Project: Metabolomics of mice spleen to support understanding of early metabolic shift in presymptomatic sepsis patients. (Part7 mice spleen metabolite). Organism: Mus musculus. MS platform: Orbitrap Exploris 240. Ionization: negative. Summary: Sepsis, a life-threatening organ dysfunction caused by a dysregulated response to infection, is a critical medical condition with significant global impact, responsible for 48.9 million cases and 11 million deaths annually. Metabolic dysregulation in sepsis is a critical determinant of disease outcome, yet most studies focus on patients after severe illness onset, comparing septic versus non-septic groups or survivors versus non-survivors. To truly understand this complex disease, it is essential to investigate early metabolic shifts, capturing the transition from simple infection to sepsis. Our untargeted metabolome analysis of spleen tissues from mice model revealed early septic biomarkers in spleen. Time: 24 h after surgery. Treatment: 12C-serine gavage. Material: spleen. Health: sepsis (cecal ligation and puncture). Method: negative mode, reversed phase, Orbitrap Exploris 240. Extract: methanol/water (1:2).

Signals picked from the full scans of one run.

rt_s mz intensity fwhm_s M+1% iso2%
264 488.158 1.3e5 3 - -
264 376.079 1.2e5 3 - -
264 229.937 1.1e5 5 - -
264 487.082 9.7e4 3 35 -
264 218.117 9.1e4 3 - -
264 401.215 6.7e4 3 - -
264 407.157 5.8e4 3 - -
265 325.997 4.4e5 4 12 8
265 461.065 2.9e5 3 21 -
265 506.063 2.7e5 3 - -
265 460.057 2.1e5 3 - -
265 483.928 1.7e5 3 45 -
265 367.000 1.7e5 3 - -
265 188.941 1.5e5 6 16 -
265 191.020 1.5e5 4 - -
265 451.037 1.3e5 3 - -
265 305.939 1.2e5 3 - -
265 632.179 1.2e5 3 - -
265 157.931 9.5e4 5 - -
265 334.005 9.1e4 3 - -
265 383.122 9.1e4 3 - -
265 307.936 8.3e4 3 - -
265 185.947 8.0e4 7 - -
265 175.942 6.9e4 7 - -
266 324.989 4.3e5 4 - -
266 89.024 3.8e5 35 - -
266 215.104 3.7e5 7 8 -
266 302.136 3.1e5 3 - -
266 315.968 1.5e5 3 - -
266 229.083 1.4e5 2 - -
266 401.128 1.0e5 3 - -
266 243.099 1.0e5 11 - -
266 425.922 8.3e4 4 - -
266 370.994 7.5e4 3 - -
266 280.999 5.4e4 3 - -
266 731.383 1.6e5 3 - -
266 359.230 1.2e5 3 - -
266 349.868 8.1e4 15 - -
266 400.181 6.6e4 3 - -
266 386.113 5.9e4 3 - -
267 349.987 4.3e5 3 12 -
267 231.099 3.6e5 3 9 -
267 102.949 3.1e5 11 - -
267 339.959 2.6e5 3 - -
267 213.088 2.2e5 3 - -
267 329.930 1.3e5 3 - -
267 331.927 8.6e4 2 - -
267 341.956 8.5e4 2 - -
267 303.982 8.2e4 2 - -
267 294.961 7.5e4 3 - -
267 304.990 6.9e4 3 - -
267 735.841 5.6e4 3 - -
268 653.317 2.5e5 3 33 -
268 217.083 1.6e5 3 - -
268 185.057 5.7e4 3 - -
268 353.974 3.2e5 3 - -
268 316.036 2.7e5 3 - -
268 306.008 2.1e5 3 - -
268 343.946 1.6e5 3 - -
268 173.093 1.5e5 3 - -
268 126.881 1.5e5 8 - -
268 355.971 1.1e5 3 - -
268 274.105 1.0e5 3 - -
268 345.943 9.6e4 3 - -
268 317.998 9.5e4 3 - -
268 408.087 6.7e4 4 - -
268 308.977 6.4e4 3 - -
268 343.210 6.3e4 3 - -
268 453.084 5.9e4 3 - -
268 381.139 5.5e4 3 - -
269 136.910 1.6e5 7 - -
269 180.900 1.3e5 8 - -
269 127.870 1.2e5 4 - -
269 170.871 1.2e5 8 - -
269 180.973 1.0e5 10 - -
269 128.878 9.5e4 8 - -
269 172.868 8.3e4 8 - -
269 123.902 5.7e4 5 - -
269 326.830 5.4e4 4 - -
270 316.163 4.5e5 3 - -
270 258.182 1.0e5 3 - -
270 402.236 9.5e4 3 - -
270 332.147 9.2e4 3 - -
270 438.213 8.8e4 4 - -
270 672.406 6.3e4 3 - -
270 665.064 2.5e5 3 - -
270 343.994 1.1e5 35 - -
270 354.178 1.1e5 3 - -
270 633.128 7.3e4 3 - -
271 215.073 3.6e5 3 - -
271 259.999 3.3e5 3 - -
271 203.973 2.2e5 3 - -
271 185.962 1.3e5 3 - -
271 260.940 8.6e4 3 - -
271 329.219 8.2e4 3 - -
271 315.950 7.6e4 3 - -
271 260.125 7.6e4 3 - -
271 376.003 7.5e4 3 - -
271 365.974 7.2e4 3 - -
272 219.009 2.2e5 3 - -
272 193.944 1.8e5 3 - -
272 247.094 1.6e5 3 - -
272 155.874 1.2e5 7 - -
272 192.936 1.1e5 3 - -
272 715.388 9.3e4 3 - -
272 202.965 9.2e4 3 - -
272 250.911 8.7e4 3 - -
272 245.967 8.0e4 3 - -
272 235.938 7.1e4 3 - -
272 231.899 6.6e4 3 - -
272 305.921 6.5e4 3 - -
272 238.858 6.4e4 7 - -
272 191.014 6.3e4 3 - -
272 297.945 6.1e4 3 - -
272 195.941 6.0e4 3 - -
272 287.916 6.0e4 3 - -
272 738.391 5.4e4 3 - -
272 160.842 2.9e5 8 4 109
272 456.221 2.2e5 3 23 -
272 373.209 1.9e5 3 - -
272 244.130 1.7e5 3 - -
272 387.225 1.3e5 2 - -
272 187.861 7.2e4 7 - -
272 287.136 6.1e4 3 - -
272 207.837 5.6e4 5 - -
272 423.248 5.4e4 3 - -
273 429.247 3.3e5 3 22 -
273 215.868 2.1e5 5 - -
273 248.925 1.8e5 5 - -
273 219.845 8.1e4 5 - -
273 334.003 6.1e4 3 - -
273 369.979 5.5e4 2 - -
274 296.956 3.2e5 3 - -
274 313.959 2.3e5 3 - -
274 227.894 1.8e5 5 - -
274 286.141 1.7e5 5 - -
274 125.873 1.7e5 5 - -
274 239.903 1.5e5 5 - -
274 137.899 1.5e5 5 - -
274 217.866 1.3e5 4 - -
274 152.023 1.3e5 3 - -
274 286.928 1.3e5 3 - -
274 250.922 1.2e5 3 - -
274 197.902 1.0e5 4 - -
274 276.899 8.4e4 3 - -
274 337.960 7.4e4 3 - -
274 250.951 6.6e4 4 - -
274 278.896 5.4e4 3 - -
274 414.284 3.0e5 3 - -
274 257.914 6.9e4 4 - -
275 288.120 1.9e5 2 - -
275 230.115 1.2e5 2 - -
276 308.125 4.6e5 3 - -
276 356.000 1.1e5 5 - -
276 362.051 1.1e5 3 - -
276 376.057 1.1e5 4 - -
276 345.214 9.2e4 3 - -
276 215.067 6.3e4 5 - -
276 459.173 5.6e4 3 - -
276 130.944 5.4e4 3 - -
276 359.031 3.5e5 3 - -
276 111.020 3.5e5 3 - -
276 302.045 3.4e5 3 - -
276 540.044 3.1e5 3 25 -
276 407.052 2.5e5 4 - -
276 383.990 2.3e5 3 18 29
276 386.241 1.8e5 3 - -
276 116.929 1.7e5 37 - -
276 244.060 1.4e5 3 - -
276 110.025 1.3e5 3 - -
276 459.257 1.2e5 3 - -
276 338.184 1.2e5 3 - -
276 152.035 1.1e5 2 - -
276 528.116 1.0e5 2 - -
276 153.031 8.8e4 3 - -
276 495.118 8.3e4 2 - -
276 333.094 7.5e4 3 - -
276 530.211 7.5e4 3 - -
276 331.060 7.1e4 3 - -
276 331.037 6.7e4 3 - -
276 199.073 6.2e4 3 - -
276 203.087 5.4e4 5 - -
276 115.004 5.3e4 5 - -
277 576.020 1.7e5 3 - -
277 488.918 1.3e5 3 - -
277 403.904 1.1e5 3 - -
277 332.959 9.3e4 3 - -
277 359.109 9.1e4 4 - -
277 405.901 8.2e4 3 - -
278 275.089 4.2e5 3 - -
278 347.110 3.5e5 3 - -
278 129.019 8.1e4 4 - -
278 217.083 6.9e4 5 - -
278 371.921 5.8e4 4 - -
278 343.946 5.8e4 3 - -
278 103.040 4.6e5 3 - -
278 329.220 2.1e5 3 - -
278 364.003 1.4e5 3 - -
278 102.934 6.6e4 88 - -
278 353.974 6.6e4 2 - -
